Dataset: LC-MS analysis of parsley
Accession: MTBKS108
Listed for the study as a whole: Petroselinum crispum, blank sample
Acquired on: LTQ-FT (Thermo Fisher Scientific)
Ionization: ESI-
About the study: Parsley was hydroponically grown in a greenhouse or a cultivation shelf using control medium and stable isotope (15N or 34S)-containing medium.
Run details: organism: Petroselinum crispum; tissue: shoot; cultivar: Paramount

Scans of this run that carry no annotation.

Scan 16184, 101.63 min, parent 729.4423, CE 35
strong (>30%): 685.449
medium (5-30%): 279.326 682.614 683.661 711.441
weak (<5%): 313.068 373.280 405.261 487.241 697.484

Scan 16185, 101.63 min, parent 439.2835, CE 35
strong (>30%): 421.294
medium (5-30%): 195.151 285.001 349.421 379.444 394.743 395.656 403.364
weak (<5%): 323.158 325.250

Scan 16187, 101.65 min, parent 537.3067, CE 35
strong (>30%): 282.982 518.570 519.378 521.492 522.502
medium (5-30%): 267.037 475.689 492.851 493.689 517.393

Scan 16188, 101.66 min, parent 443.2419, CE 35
strong (>30%): 387.397 389.316 399.294 407.039 425.501
medium (5-30%): 337.245 339.421 353.315 398.422 407.659

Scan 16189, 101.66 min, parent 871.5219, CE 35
strong (>30%): 707.540 725.656 827.571 852.545
medium (5-30%): 505.414 599.248 783.215 795.621 826.883 853.752

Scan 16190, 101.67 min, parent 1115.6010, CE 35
strong (>30%): 463.664 785.569 867.318 1023.558 1027.104 1079.358 1097.906
medium (5-30%): 555.374 649.325 776.819

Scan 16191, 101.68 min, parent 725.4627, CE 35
strong (>30%): 579.477
medium (5-30%): 267.198 285.274 387.229 388.421 413.327 431.372 681.622 706.856 707.655

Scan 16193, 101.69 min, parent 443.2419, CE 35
strong (>30%): 387.362 399.370 407.415 424.293
medium (5-30%): 293.153 353.287 388.814 397.222 398.149 425.508

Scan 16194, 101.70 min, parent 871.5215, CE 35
strong (>30%): 707.521 725.555 827.584
medium (5-30%): 505.293 600.382 697.336 812.576 835.593 852.473 853.712

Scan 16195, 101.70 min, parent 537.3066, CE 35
strong (>30%): 519.457 521.434
medium (5-30%): 283.250 475.578 491.126 493.414 501.109 517.395 518.594 522.514

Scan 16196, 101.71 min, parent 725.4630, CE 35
strong (>30%): 579.569
medium (5-30%): 285.293 311.180 413.309 431.273 639.577 707.470
weak (<5%): 387.052 661.607 681.436

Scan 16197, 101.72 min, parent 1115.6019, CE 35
strong (>30%): 1020.978 1097.243
medium (5-30%): 847.774 849.735 870.740 1002.472 1055.725 1070.358 1080.138 1099.759

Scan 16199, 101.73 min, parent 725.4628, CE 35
strong (>30%): 579.584
medium (5-30%): 285.325 413.424 431.413 707.432

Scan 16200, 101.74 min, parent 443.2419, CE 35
strong (>30%): 398.359 399.403 407.294 424.381 425.376
medium (5-30%): 353.395 355.310 381.190 389.308 397.163

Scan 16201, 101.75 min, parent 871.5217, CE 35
strong (>30%): 707.505 725.534 827.610
medium (5-30%): 505.400 599.071 826.901 852.541
weak (<5%): 431.272 597.933 838.416

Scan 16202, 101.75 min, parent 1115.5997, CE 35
strong (>30%): 605.670 745.567 756.799 800.575 802.072 911.647 968.727 1070.965 1097.548
medium (5-30%): 1098.728

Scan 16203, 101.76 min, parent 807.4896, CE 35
strong (>30%): 760.495 761.483
medium (5-30%): 513.065 758.557 759.600 788.527
weak (<5%): 743.138 777.561 778.302

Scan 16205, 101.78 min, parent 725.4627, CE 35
strong (>30%): 579.496
medium (5-30%): 285.351 413.433 431.368 681.368 707.130 707.788
weak (<5%): 311.260 457.250

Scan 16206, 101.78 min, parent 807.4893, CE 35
strong (>30%): 760.485 761.505
medium (5-30%): 277.240 513.155 743.051 789.413
weak (<5%): 476.302 483.294 778.169 790.181

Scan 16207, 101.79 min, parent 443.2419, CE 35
strong (>30%): 335.301 353.399 387.395 407.406 425.291
medium (5-30%): 355.403 369.185 389.468 397.321 424.325

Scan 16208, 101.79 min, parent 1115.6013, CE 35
strong (>30%): 596.496 749.298 819.139 834.638 890.408 950.229 1055.292 1071.639 1087.796 1090.648

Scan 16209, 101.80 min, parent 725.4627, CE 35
strong (>30%): 579.514
medium (5-30%): 285.333 413.191 431.303 580.548 681.449 707.489
weak (<5%): 267.258 432.355 708.525

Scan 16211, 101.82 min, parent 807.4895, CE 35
strong (>30%): 760.624
medium (5-30%): 277.274 513.193 759.947 761.443 788.602
weak (<5%): 762.492 778.223 789.503

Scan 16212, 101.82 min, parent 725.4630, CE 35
strong (>30%): 579.470
medium (5-30%): 285.225 413.447 431.284 681.482 707.608
weak (<5%): 315.073 387.414 388.400 561.491

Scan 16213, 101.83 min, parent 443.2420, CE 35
strong (>30%): 387.063 399.314 407.363 424.289 425.314
medium (5-30%): 353.244 371.336 398.100 415.221 426.383

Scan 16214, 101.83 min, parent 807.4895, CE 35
strong (>30%): 760.884 761.541 762.300
medium (5-30%): 482.997 513.500 514.272 764.506 789.338 790.250 790.874

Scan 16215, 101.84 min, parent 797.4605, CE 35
strong (>30%): 750.575
medium (5-30%): 277.270 751.566 759.272 760.378
weak (<5%): 761.436 778.938 779.940

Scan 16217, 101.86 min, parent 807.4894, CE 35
strong (>30%): 513.209 760.523 761.419
medium (5-30%): 483.175 743.287 759.910 789.630
weak (<5%): 742.554 775.391 777.971

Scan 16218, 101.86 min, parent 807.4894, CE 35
strong (>30%): 513.082 761.340 762.303 789.478
medium (5-30%): 277.318 743.166 763.337 764.611 771.362 790.558

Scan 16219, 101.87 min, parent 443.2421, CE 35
strong (>30%): 387.444 399.375 407.369 425.258
medium (5-30%): 277.316 339.182 352.943 355.273 370.354 389.421

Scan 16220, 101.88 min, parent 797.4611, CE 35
strong (>30%): 750.529 751.557
medium (5-30%): 277.235 759.255 760.315 761.486
weak (<5%): 247.105 466.117

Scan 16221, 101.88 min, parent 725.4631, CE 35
strong (>30%): 579.590
medium (5-30%): 285.303 311.246 315.074 413.386 431.435 652.448 681.567 707.265 707.866

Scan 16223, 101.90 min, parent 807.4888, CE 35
strong (>30%): 513.171 760.423 761.411
medium (5-30%): 277.346 483.182 743.360

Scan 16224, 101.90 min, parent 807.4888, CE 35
strong (>30%): 513.286 514.270 761.020 762.198 789.858
medium (5-30%): 277.143 278.138 676.325 715.664 720.683

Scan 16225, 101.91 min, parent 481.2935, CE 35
strong (>30%): 435.297 437.491 449.445 463.230
medium (5-30%): 281.058 331.201 419.411 436.800 450.457 464.311

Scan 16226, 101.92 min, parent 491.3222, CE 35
strong (>30%): 270.206 357.374 358.284 407.191 447.217 449.164 453.388 473.527 475.351
medium (5-30%): 454.164

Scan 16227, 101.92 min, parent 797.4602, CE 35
strong (>30%): 750.576 751.686 759.276 760.403
medium (5-30%): 277.265 761.335 778.807
weak (<5%): 291.269 466.292 510.374

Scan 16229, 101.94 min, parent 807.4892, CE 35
strong (>30%): 513.187 760.481 761.373
medium (5-30%): 277.222 743.284 759.350 789.725
weak (<5%): 483.436 788.599

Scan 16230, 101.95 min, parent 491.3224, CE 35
strong (>30%): 255.154 446.311 447.270 473.488 475.420
medium (5-30%): 253.234 270.165 429.226 437.503 455.392

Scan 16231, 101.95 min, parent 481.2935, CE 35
strong (>30%): 435.454 463.376
medium (5-30%): 169.013 281.162 331.194 421.068 437.394 448.923 453.337 462.509

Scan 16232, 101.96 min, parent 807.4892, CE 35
strong (>30%): 513.217 728.079 761.018 761.758 762.565 789.701 790.802
medium (5-30%): 478.429 689.783 772.410

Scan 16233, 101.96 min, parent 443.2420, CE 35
strong (>30%): 353.366 387.467 399.298 407.240 425.341
medium (5-30%): 355.028 397.463 400.380 401.308 424.502

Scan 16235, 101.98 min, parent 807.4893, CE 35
strong (>30%): 760.510 761.384
medium (5-30%): 277.227 513.172 742.926 759.835 789.488
weak (<5%): 247.013 713.970

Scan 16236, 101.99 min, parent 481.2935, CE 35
strong (>30%): 281.186 435.431 449.426 450.390 462.391 463.365
medium (5-30%): 218.835 331.084 433.497 437.467

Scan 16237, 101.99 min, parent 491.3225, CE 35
strong (>30%): 255.187 473.186
medium (5-30%): 357.193 429.148 444.987 447.267 454.329 455.342 461.661 475.582

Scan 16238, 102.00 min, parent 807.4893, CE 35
strong (>30%): 277.216 513.309 761.514 762.403 790.124
medium (5-30%): 486.364 512.587 514.178 764.523 790.842

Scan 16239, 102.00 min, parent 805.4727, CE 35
strong (>30%): 758.459 759.457
weak (<5%): 712.572

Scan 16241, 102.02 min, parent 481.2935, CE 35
strong (>30%): 435.435 463.005
medium (5-30%): 168.916 281.136 331.033 419.482 436.909 437.527 449.672 463.703

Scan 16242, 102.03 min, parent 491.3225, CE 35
strong (>30%): 445.444 446.807 473.400
medium (5-30%): 345.384 357.227 429.358 455.312 472.280 475.265 476.344

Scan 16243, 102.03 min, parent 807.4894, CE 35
strong (>30%): 760.394 761.388
medium (5-30%): 277.172 513.113 788.741
weak (<5%): 476.303 763.717

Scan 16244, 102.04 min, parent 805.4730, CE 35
strong (>30%): 758.482 759.437

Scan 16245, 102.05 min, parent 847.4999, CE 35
strong (>30%): 701.549
medium (5-30%): 683.543

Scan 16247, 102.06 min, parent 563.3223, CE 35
strong (>30%): 255.260
medium (5-30%): 162.921 269.073
weak (<5%): 431.263 519.480

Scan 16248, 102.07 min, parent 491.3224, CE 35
strong (>30%): 357.340 445.466 446.992 455.421 473.424 475.424
medium (5-30%): 345.336 449.446 472.402 474.508

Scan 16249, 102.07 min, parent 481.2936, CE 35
strong (>30%): 434.655 435.510 437.514 463.332
medium (5-30%): 168.971 281.162 332.201 387.449 423.521 449.357

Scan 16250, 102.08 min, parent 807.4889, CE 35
strong (>30%): 760.424
medium (5-30%): 761.495
weak (<5%): 277.236 513.008 759.000 788.606 789.730

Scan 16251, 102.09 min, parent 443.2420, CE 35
strong (>30%): 387.357 407.400 425.436
medium (5-30%): 255.259 323.256 353.291 369.906 401.481 415.279 424.270

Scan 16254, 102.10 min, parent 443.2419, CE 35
strong (>30%): 407.402 424.231 425.473
medium (5-30%): 277.144 335.346 355.198 381.443 398.191 399.432 406.427

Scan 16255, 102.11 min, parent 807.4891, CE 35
strong (>30%): 760.324 761.302
medium (5-30%): 483.315 789.598
weak (<5%): 277.197 744.838

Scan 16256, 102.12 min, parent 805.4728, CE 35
strong (>30%): 758.480 759.432

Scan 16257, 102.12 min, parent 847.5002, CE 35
strong (>30%): 701.554
medium (5-30%): 683.631

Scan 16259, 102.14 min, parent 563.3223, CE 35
strong (>30%): 255.275 269.118
medium (5-30%): 163.015 431.181

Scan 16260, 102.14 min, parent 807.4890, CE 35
strong (>30%): 760.457
medium (5-30%): 761.484
weak (<5%): 763.165 788.711 789.665

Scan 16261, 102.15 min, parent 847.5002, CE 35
strong (>30%): 701.563
medium (5-30%): 683.641

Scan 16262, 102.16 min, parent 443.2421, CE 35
strong (>30%): 353.437 407.408 424.365 425.403 428.334
medium (5-30%): 307.378 343.773 349.413 381.390 399.403

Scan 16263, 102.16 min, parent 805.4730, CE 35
strong (>30%): 758.426 759.439
medium (5-30%): 776.208

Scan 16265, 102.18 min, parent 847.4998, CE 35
strong (>30%): 701.549
medium (5-30%): 683.669

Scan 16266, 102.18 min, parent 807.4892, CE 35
strong (>30%): 760.484 761.342
medium (5-30%): 759.802
weak (<5%): 265.228 483.293 788.502 789.657

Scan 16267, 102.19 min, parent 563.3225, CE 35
strong (>30%): 255.255 269.107
medium (5-30%): 162.982 431.290
weak (<5%): 310.953 545.643

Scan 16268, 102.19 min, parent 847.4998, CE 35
strong (>30%): 701.593 702.537
medium (5-30%): 683.582
weak (<5%): 684.679

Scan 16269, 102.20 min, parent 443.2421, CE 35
strong (>30%): 387.423 389.272 398.351 399.239 407.460 425.369
medium (5-30%): 307.147 386.438 401.382 406.842

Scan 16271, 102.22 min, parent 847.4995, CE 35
strong (>30%): 701.544
medium (5-30%): 683.632

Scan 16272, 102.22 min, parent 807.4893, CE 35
strong (>30%): 760.546 761.390
medium (5-30%): 763.439 788.604 789.834
weak (<5%): 790.679

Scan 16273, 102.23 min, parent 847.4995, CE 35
strong (>30%): 701.552 702.523
medium (5-30%): 683.539

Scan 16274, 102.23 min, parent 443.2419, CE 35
strong (>30%): 387.471 399.420 407.485 425.365
medium (5-30%): 227.207 277.343 293.042 355.398 405.176 424.463

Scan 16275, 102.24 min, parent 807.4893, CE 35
strong (>30%): 761.349 762.357 789.696 790.587
medium (5-30%): 484.027 541.245 763.808 764.690 771.574 772.509

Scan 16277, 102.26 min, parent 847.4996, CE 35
strong (>30%): 701.532
medium (5-30%): 683.563

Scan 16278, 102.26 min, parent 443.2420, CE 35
strong (>30%): 387.389 399.351 407.453 425.374
medium (5-30%): 335.321 353.289 389.380 397.453 398.465 416.203

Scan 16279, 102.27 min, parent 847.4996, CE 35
strong (>30%): 701.537 702.530
medium (5-30%): 683.548

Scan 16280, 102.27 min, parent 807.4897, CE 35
strong (>30%): 759.952 760.752 761.401
medium (5-30%): 437.351 462.478 495.122 745.795 776.750 788.516 789.685

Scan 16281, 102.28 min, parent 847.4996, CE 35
strong (>30%): 702.564
medium (5-30%): 684.534 701.703 703.552

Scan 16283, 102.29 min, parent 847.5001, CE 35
strong (>30%): 701.534
medium (5-30%): 683.589

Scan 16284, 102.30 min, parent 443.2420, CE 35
strong (>30%): 407.301 425.446
medium (5-30%): 254.832 295.347 371.297 381.103 383.419 385.459 389.470 424.451

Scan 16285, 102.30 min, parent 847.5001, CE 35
strong (>30%): 701.560 702.612
medium (5-30%): 683.497
weak (<5%): 684.659

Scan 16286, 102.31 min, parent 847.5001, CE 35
strong (>30%): 702.552
medium (5-30%): 684.744 701.563 703.617

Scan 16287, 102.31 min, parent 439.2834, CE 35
strong (>30%): 395.454 421.319
medium (5-30%): 291.055 297.295 371.327 401.219 409.496
weak (<5%): 312.375 411.280

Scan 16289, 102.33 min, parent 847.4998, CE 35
strong (>30%): 701.559
medium (5-30%): 683.573

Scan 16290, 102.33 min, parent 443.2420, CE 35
strong (>30%): 353.295 407.390 425.450
medium (5-30%): 241.117 292.904 343.237 371.659 399.445 416.380 424.709

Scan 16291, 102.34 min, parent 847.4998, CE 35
strong (>30%): 701.540 702.544
medium (5-30%): 683.529
weak (<5%): 684.579

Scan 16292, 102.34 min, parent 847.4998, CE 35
strong (>30%): 702.534
medium (5-30%): 684.617 701.596 703.598

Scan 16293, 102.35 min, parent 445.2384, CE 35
strong (>30%): 381.074 401.335 408.341
medium (5-30%): 263.177 400.269 406.892 407.496 409.183 427.245 439.129

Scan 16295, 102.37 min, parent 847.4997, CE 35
strong (>30%): 701.538
medium (5-30%): 683.633

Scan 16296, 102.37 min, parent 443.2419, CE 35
strong (>30%): 387.382 389.406 399.300 407.349 424.445 425.304 429.317
medium (5-30%): 335.254 398.329 415.373

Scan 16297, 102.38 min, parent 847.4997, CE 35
strong (>30%): 701.551 702.533
medium (5-30%): 683.562

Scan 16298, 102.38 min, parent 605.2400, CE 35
strong (>30%): 529.339 573.193
weak (<5%): 561.280

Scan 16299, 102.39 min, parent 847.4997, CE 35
strong (>30%): 701.837 702.578
medium (5-30%): 684.408 703.535

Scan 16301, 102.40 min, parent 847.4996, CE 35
strong (>30%): 701.507
medium (5-30%): 683.649

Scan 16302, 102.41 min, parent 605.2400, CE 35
strong (>30%): 529.332
medium (5-30%): 573.124

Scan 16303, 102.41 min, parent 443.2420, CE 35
strong (>30%): 387.351 399.376 407.398 415.284 428.404
medium (5-30%): 372.310 398.358 400.249 425.156 429.366

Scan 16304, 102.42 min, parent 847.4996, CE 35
strong (>30%): 701.561 702.516
medium (5-30%): 683.559

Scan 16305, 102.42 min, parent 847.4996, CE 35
strong (>30%): 702.553
medium (5-30%): 684.601 701.743 703.621

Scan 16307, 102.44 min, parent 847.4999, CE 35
strong (>30%): 701.547
medium (5-30%): 683.659

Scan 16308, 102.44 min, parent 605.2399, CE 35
strong (>30%): 529.302
medium (5-30%): 573.115

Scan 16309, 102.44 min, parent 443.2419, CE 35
strong (>30%): 387.390 398.356 399.480 407.458 415.503 424.456 425.398
medium (5-30%): 389.316 414.699 429.281

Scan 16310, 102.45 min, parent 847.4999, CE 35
strong (>30%): 701.559 702.610
medium (5-30%): 683.519

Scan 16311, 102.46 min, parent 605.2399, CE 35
strong (>30%): 529.356 530.310
medium (5-30%): 573.117 574.228
weak (<5%): 562.344

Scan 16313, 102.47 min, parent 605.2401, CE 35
strong (>30%): 529.332
medium (5-30%): 573.153

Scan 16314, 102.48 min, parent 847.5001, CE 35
strong (>30%): 701.554
medium (5-30%): 683.571

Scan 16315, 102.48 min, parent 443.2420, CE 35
strong (>30%): 387.468 389.347 399.414 407.378 415.368 424.407 425.403
medium (5-30%): 406.457 413.859 416.299

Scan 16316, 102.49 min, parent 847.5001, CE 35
strong (>30%): 701.560 702.557
medium (5-30%): 683.490

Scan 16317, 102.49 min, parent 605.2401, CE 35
strong (>30%): 529.365 530.330 574.216
medium (5-30%): 573.105
weak (<5%): 561.231

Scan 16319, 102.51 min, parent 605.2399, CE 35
strong (>30%): 529.321
medium (5-30%): 573.108

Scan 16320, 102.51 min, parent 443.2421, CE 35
strong (>30%): 381.666 383.278 389.403 407.234 407.878 414.390 415.190 424.457 425.503 428.244

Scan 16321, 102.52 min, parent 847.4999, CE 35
strong (>30%): 701.529
medium (5-30%): 683.611

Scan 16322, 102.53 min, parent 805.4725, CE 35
strong (>30%): 758.475 759.415
weak (<5%): 474.237 776.526

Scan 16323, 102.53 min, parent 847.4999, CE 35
strong (>30%): 701.578 702.669
medium (5-30%): 683.534

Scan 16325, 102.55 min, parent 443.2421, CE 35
strong (>30%): 387.350 389.383 399.354 425.444
medium (5-30%): 275.071 293.037 339.416 373.271 427.390 428.307

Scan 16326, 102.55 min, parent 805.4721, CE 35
strong (>30%): 758.457 759.424
weak (<5%): 776.308
